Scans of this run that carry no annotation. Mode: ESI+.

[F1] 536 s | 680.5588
strong (>30%): 664.4582 663.4509 439.2022 383.1393 365.1357 337.1055
medium (5-30%): 665.4554 607.3939 495.2644 440.2019 384.1440 366.1401 338.1081 327.0779

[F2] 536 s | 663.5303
strong (>30%): 608.3947 607.3876 440.2011 439.2040 383.1414 327.0781 251.0491
medium (5-30%): 663.5402 495.2608 328.0853 311.2923 269.2461 252.0502 115.1104

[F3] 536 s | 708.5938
strong (>30%): 663.4506 439.2028 366.1406 365.1366
medium (5-30%): 665.4595 664.4547 607.3871 496.2620 495.2634 440.2086 383.1356 367.1465 327.0827 269.2481

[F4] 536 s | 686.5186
strong (>30%): 686.5178 684.6179 684.5043 683.4720 572.4091 513.8770 447.3260 359.2501 322.9059 262.2068 233.1684 186.1319 153.1252 121.0997

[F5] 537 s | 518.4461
strong (>30%): 372.2432 339.1111 329.3044 321.2696 268.2664 251.1295 234.1177 233.1155 179.0715 177.0948 151.0949 127.0751 117.0987 105.0375

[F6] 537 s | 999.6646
strong (>30%): 337.1048
medium (5-30%): 687.4382 686.4290 685.4376 339.1166 338.1043
weak (<5%): 999.6663 995.6263 504.3575 366.1344 267.9962 248.2735 187.1480 135.1172

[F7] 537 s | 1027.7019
strong (>30%): 366.1396 365.1353
medium (5-30%): 817.2155 685.4335 608.4423 367.1386
weak (<5%): 871.5594 701.4992 686.4431 538.2974 496.2838 368.1498 243.1002 117.0944

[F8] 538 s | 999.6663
strong (>30%): 685.4335 337.1046
medium (5-30%): 687.4414 686.4476 339.1090 338.1065
weak (<5%): 996.9567 786.0239 779.0712 303.1212 263.1133 174.0728 173.1506 137.0912

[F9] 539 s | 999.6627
strong (>30%): 337.1043
medium (5-30%): 687.4538 685.4361 339.1060 338.1093
weak (<5%): 686.4456 496.3209 465.3688 337.3230 335.8748 335.2156 333.2018 164.7978 104.0596

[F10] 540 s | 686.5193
strong (>30%): 684.5764 684.4919 666.4749 466.2957 337.0966 319.7411 290.7216 261.7058 261.1432 233.1792 215.1702 214.1538 173.1454 139.0795

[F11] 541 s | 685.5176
strong (>30%): 683.4843 678.9283 665.4622 664.4691 447.3146 441.2107 427.2988 384.1378 338.1111 214.1555 175.1356 173.1558 157.1191 117.0910

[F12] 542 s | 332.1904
strong (>30%): 149.0594 105.0341
medium (5-30%): 295.1915 150.0624 105.0028
weak (<5%): 277.1758 209.1174 200.0324 119.0865 106.0374 80.1099

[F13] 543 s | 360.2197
strong (>30%): 163.0759 105.0328
medium (5-30%): 164.0776
weak (<5%): 304.6880 241.0244 221.1172 201.1645 165.0788 161.9970 159.1224 149.0659 134.9740 107.9689 106.0369

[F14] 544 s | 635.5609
strong (>30%): 633.5408 633.4661 633.4217 630.4492 627.4742 626.9670 284.2679 211.0913 117.0914
medium (5-30%): 629.4589 627.9668 298.7418 233.1757 173.1527

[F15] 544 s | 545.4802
strong (>30%): 481.3570 447.3348 338.1061 337.1059 331.7299 283.2662 261.1442 229.1480 224.1194 201.1447 195.1498 165.1196 163.1530 119.0865

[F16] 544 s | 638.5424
strong (>30%): 636.4841 635.9905 635.4915 629.9569
medium (5-30%): 636.9889 629.4512 627.9806 627.4804 626.9801 411.3544 295.2638 173.1521 117.0879 115.1105

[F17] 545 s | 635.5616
strong (>30%): 633.5439 630.4583 627.9756 627.4794 626.9743 241.2175 231.1954 173.1548 117.0914 115.1110
medium (5-30%): 629.4532 558.4296 233.1784 174.1542

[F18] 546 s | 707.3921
strong (>30%): 365.1367
medium (5-30%): 705.5074 704.6334 367.1415 366.1389 269.2473
weak (<5%): 705.6391 704.5054 619.5031 607.4109 365.1895 311.2907 309.2743 270.2508

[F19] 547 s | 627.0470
strong (>30%): 625.2894 625.1304 624.7925 624.5087 411.3578 357.2988 327.7563 298.7372 289.2373 281.2475 233.1736 231.1903 173.1527 115.1144

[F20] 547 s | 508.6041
strong (>30%): 493.4014 390.2477 337.0992 284.2973 257.2601 256.2623 209.1090 207.1007 139.1146 135.1148 127.1557 116.1055 102.0853 94.0746

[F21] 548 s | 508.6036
strong (>30%): 506.4847 506.3505 493.3702 492.4607 464.3481 337.1033 285.3065 284.2819 256.2611 256.1801 214.2206 200.2038 183.2137 97.0659

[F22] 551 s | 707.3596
strong (>30%): 366.1377 365.1362
medium (5-30%): 705.6465 705.5173 704.6263 383.1420 270.2548 269.2462
weak (<5%): 673.5968 367.1310 309.2668 255.2294 214.1507 137.1120

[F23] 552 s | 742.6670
strong (>30%): 725.5746 724.5705 562.5212 544.5046 262.2527
medium (5-30%): 726.5776 564.5362 563.5208 411.3617 268.1604 263.2620 175.1368 141.1128 125.0969

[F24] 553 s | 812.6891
strong (>30%): 811.1201 810.6164 810.1159 809.6125
medium (5-30%): 809.7313 809.5225 591.4940 487.3429 350.2662 283.2619 231.1974 173.1516 117.0887 115.1097

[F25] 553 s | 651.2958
strong (>30%): 338.1088 337.1045
medium (5-30%): 339.1116
weak (<5%): 649.4864 648.5472 631.4845 361.7343 323.2982 313.2007 307.1534 283.2805 251.1672 233.1713 141.1123

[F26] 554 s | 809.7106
strong (>30%): 807.6523 807.5881 807.5449 806.6853 485.2866 444.3497 337.1002 317.2394 283.2622 233.1723 173.1516 173.1165 117.0913 115.1125

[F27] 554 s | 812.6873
strong (>30%): 810.6182 810.1149 809.6122
medium (5-30%): 811.1007 810.5077 808.5645 802.1038 780.6091 299.2337 298.7441 173.1544 118.1056 117.0897 115.1118

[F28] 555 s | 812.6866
strong (>30%): 810.6111 810.1108 809.6111
medium (5-30%): 811.1219 507.3941 445.3228 311.2531 283.2642 231.1978 175.1300 174.1591 173.1525 117.0919 115.1129

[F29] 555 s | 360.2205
strong (>30%): 163.0759
medium (5-30%): 164.0777 106.0361 105.0341
weak (<5%): 278.0822 221.1320 212.1625 181.1261 177.0524 165.0813 163.8532 148.9324 134.1460 128.8971

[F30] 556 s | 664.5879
strong (>30%): 662.4985 662.1698 661.9847 661.6162 661.4485 656.4882 655.9951 365.1273 330.2211 270.2480 269.2431 231.1983 174.1572 173.1536

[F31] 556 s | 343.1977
strong (>30%): 163.0751 105.0334
medium (5-30%): 341.2671 341.1863 341.1482 311.2263 267.1535 215.0245 164.0755 147.0732 106.0359 88.0214

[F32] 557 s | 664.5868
strong (>30%): 662.5823 662.4995 662.1768 661.6207 661.4705 658.4757 656.9979 656.5074 655.9957 270.2470 233.1674 173.1543 117.0917 115.1117

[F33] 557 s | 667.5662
strong (>30%): 665.5128 665.0087 664.5086 655.9902
medium (5-30%): 666.0089 665.5683 656.9977 656.4941 309.2814 233.1747 195.1078 173.1538 117.0908 115.1119

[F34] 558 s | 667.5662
strong (>30%): 665.5150 665.0121 664.5105
medium (5-30%): 667.5655 666.0101 659.4741 656.9900 656.4958 655.9996 233.1753 231.1914 173.1531 117.0927 115.1120

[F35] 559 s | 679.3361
strong (>30%): 365.1357 337.1037
medium (5-30%): 677.4483 366.1378 338.1103 283.2640 255.2319
weak (<5%): 676.5922 367.1333 361.2441 339.1090 243.1751 183.1127 173.1522

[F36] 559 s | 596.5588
strong (>30%): 296.1966 295.1901 277.1810 213.1129 195.0989 183.1012
medium (5-30%): 593.5128 293.2129 184.1018 169.0903 154.0937 153.0911 139.1100 121.0998

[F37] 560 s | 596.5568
strong (>30%): 295.1904
medium (5-30%): 594.5158 593.5063 593.4324 411.3614 296.1898 278.1853 277.1825 259.1734 213.1191 195.0984 183.1009 167.1092 133.0980

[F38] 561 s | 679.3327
strong (>30%): 365.1358 337.1046
medium (5-30%): 367.1415 366.1401 338.1100 255.2335
weak (<5%): 677.6113 677.5142 677.4691 676.5988 676.4922 339.1068 283.2636 227.1958

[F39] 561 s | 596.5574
strong (>30%): 411.3644 295.1913
medium (5-30%): 594.5150 593.5134 576.5803 412.3614 296.1920 277.1785 275.1638 259.1729 213.1102 195.1020 183.0973 139.1095

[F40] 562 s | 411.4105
strong (>30%): 409.3373 377.2281 328.9297 261.1039 214.1222 209.1500 195.1029 175.1345 161.0900 142.9923 116.0576 109.1008 107.9636 91.0562

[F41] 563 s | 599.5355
strong (>30%): 412.3649 411.3626
medium (5-30%): 413.3686 365.1381 296.1885 295.1878 267.2343 107.0498
weak (<5%): 317.1736 296.2645 268.2272 255.2316 161.1301 157.1013

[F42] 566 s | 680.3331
strong (>30%): 365.1354 337.1039
medium (5-30%): 366.1382 338.1083
weak (<5%): 678.5895 677.5591 677.5074 663.4532 367.1436 339.1088 283.2625 233.1778 175.1318 173.1532

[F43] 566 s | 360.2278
strong (>30%): 163.0751
medium (5-30%): 164.0803 106.0380 105.0334
weak (<5%): 343.1357 325.2109 291.1125 221.1126 165.0795 133.0450 106.0084 105.0048 103.9622

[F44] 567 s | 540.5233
strong (>30%): 211.1328
medium (5-30%): 282.2120 212.1333 194.1262 193.1226 175.1126 165.1357 151.1145 133.1052 132.0996 121.0670 116.0874 111.0867 99.0415

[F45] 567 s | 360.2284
strong (>30%): 163.0757 105.0341
medium (5-30%): 164.0779 106.0373
weak (<5%): 358.2637 287.1603 226.9531 207.1045 205.0835 165.0824 163.1200 154.1925 149.0585 119.0843

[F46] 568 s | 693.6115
strong (>30%): 691.6032 691.5688 691.5165 690.6229 686.0173 685.0309 381.1084 270.7276 255.2289 173.1535
medium (5-30%): 690.1809 349.2090 309.2816 269.7176

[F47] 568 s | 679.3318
strong (>30%): 366.1415 365.1368 337.1046
medium (5-30%): 367.1423 338.1101 289.2329 175.1303
weak (<5%): 381.1203 379.2449 324.9782 301.2112 290.1636 255.2329 240.1722

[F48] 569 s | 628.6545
strong (>30%): 281.2486
medium (5-30%): 625.4945 611.5770 594.5255 429.2823 337.1009 307.2600 307.2338 283.2605 280.2326 279.2323 231.1933 181.1235 127.1132

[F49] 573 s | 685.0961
strong (>30%): 683.5252 683.4664 683.1758 682.8339 682.1805 676.4999 365.1360 327.7629 289.2370 233.1725 231.1962 174.1558 173.1521 117.0922

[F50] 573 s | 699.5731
strong (>30%): 697.0106 696.5089 696.0072
medium (5-30%): 698.0070 697.5127 687.9888 173.1547
weak (<5%): 695.5320 377.2285 369.2610 309.2783 231.1925 214.1582 115.1078

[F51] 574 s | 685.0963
strong (>30%): 683.4929 683.1734 682.8375 682.1859 366.1426 356.7789 327.7562 269.7202 233.1763 231.1941 174.1581 173.1543 117.0904 115.1126

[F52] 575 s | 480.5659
strong (>30%): 465.3804 339.1733 337.1061 285.2766 283.1681 256.2619 243.9394 141.1125 95.0472
medium (5-30%): 260.9087 221.1408 142.1152 133.0818 112.0840

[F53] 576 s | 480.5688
strong (>30%): 461.2471 435.3569 296.3294 283.1797 265.0907 256.2621 240.1637 141.1151 112.0891 103.0781
medium (5-30%): 229.0756 177.1105 133.0837 102.0873

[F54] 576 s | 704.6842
strong (>30%): 365.1354
medium (5-30%): 366.1358
weak (<5%): 703.1702 702.5115 367.1420 329.2140 322.9076 281.2505 227.1627 177.1793 157.1196 141.1115 137.1237 105.0339

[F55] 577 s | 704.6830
strong (>30%): 365.1356
medium (5-30%): 702.6238 425.3193 366.1367 347.2840 311.2942 309.2771 283.2600 281.2515 173.1531 111.0789
weak (<5%): 696.5367 343.9048 343.1478

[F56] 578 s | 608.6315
strong (>30%): 591.5487 590.5505 572.5388 262.2530
medium (5-30%): 573.5421 505.3307 387.2327 295.1872 283.2620 280.2653 263.2452 246.2253 125.0924 115.1124

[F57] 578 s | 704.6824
strong (>30%): 365.1355
medium (5-30%): 366.1390 309.2794 281.2458 255.2269 174.1591
weak (<5%): 702.6078 701.5040 324.9060 311.2893 282.2487 173.1521 163.0732 116.0851

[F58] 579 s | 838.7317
strong (>30%): 836.7134 835.7003 289.2301 227.2021 173.1562
medium (5-30%): 834.6774 830.6655 270.2441 222.1383 169.0879 166.1251 141.1128 133.0809 116.1152

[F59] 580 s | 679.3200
strong (>30%): 365.1348 337.1038
medium (5-30%): 367.1434 366.1392 338.1101
weak (<5%): 677.5383 676.6233 676.5128 663.4405 339.1100 327.7654 283.2617 233.1827 185.1304

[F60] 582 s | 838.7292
strong (>30%): 836.6369 835.6088 834.7077 662.6022 337.1072 311.2964 284.2764 269.2495 231.1981 227.1984 173.1144 115.1125
medium (5-30%): 601.4337 147.9487

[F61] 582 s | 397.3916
strong (>30%): 395.3623 346.0477 337.1075 334.1785 213.1713 192.9449 169.1007 148.1253 145.1039 134.0514 133.0886 107.9674 107.0459 105.0659

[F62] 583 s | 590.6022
strong (>30%): 255.2322
medium (5-30%): 587.4180 573.4930 395.3831 361.8966 301.2129 284.2646 283.2613 277.1905 256.2338 241.2163 227.2004 199.1690 171.1026

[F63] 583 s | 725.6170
strong (>30%): 723.5605 723.0526 722.5516
medium (5-30%): 724.0510 723.1678 714.0381 624.3960 381.1092 269.7198 231.1939 173.1521 151.1118 115.1121 97.0659

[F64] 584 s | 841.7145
strong (>30%): 839.6381 839.1392 838.6332 173.1534 115.1107
medium (5-30%): 840.1413 838.7982 292.2092 289.2444 233.1728 232.1918 231.1916 227.2002 117.0909

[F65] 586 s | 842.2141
strong (>30%): 840.1387 839.6364 839.1356 838.6384
medium (5-30%): 840.6608 795.5372 233.1775 227.1998 203.1745 173.1528 138.0263 117.0891 115.1100 115.0742

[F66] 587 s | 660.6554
strong (>30%): 311.2947 283.2635 281.2500 269.2485 227.1990 173.1495
medium (5-30%): 657.5264 657.4631 347.2737 330.7494 282.2505 257.2467 255.2265 233.1752

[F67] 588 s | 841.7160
strong (>30%): 839.6364 839.1385 838.6371
medium (5-30%): 840.1368 837.6078 791.5858 369.2598 289.2379 233.1757 231.1939 175.1330 173.1520 117.0904 115.1133

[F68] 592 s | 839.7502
strong (>30%): 429.2886 233.1712 231.1965 173.1539 117.0901 115.1117
medium (5-30%): 838.1162 830.1038 692.4282 499.9106 498.8930 369.2579 232.2001 215.1558

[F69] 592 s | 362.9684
strong (>30%): 163.0758
medium (5-30%): 361.2238 276.9326 243.0957 226.9512 165.0826 164.0771 158.9657 107.9696 105.0345

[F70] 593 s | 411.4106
strong (>30%): 378.1429 353.3127 352.1439 346.2474 257.0591 211.1526 201.0458 177.1567 163.1129 162.1005 147.0793 143.0941 119.0841 107.9663

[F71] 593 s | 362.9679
strong (>30%): 163.0751 105.0333
medium (5-30%): 340.8521 243.0992 239.2401 229.9159 226.9513 165.0811 164.0787 158.9675 141.1127 106.0390

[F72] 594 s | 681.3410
strong (>30%): 365.1354 337.1031
medium (5-30%): 679.5615 367.1400 366.1375 338.1065 242.8456
weak (<5%): 490.3715 463.9239 363.8320 349.8195 330.2463 327.7255 253.1371

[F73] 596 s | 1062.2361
strong (>30%): 141.1147
medium (5-30%): 1003.5460 778.3492 466.8408 438.8841 399.0699 389.1485 371.7979 366.1302 337.0999 320.1356 142.1161 134.8676 112.0870

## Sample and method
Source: Homo sapiens
Acquired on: maXis
Material: skin swab
Data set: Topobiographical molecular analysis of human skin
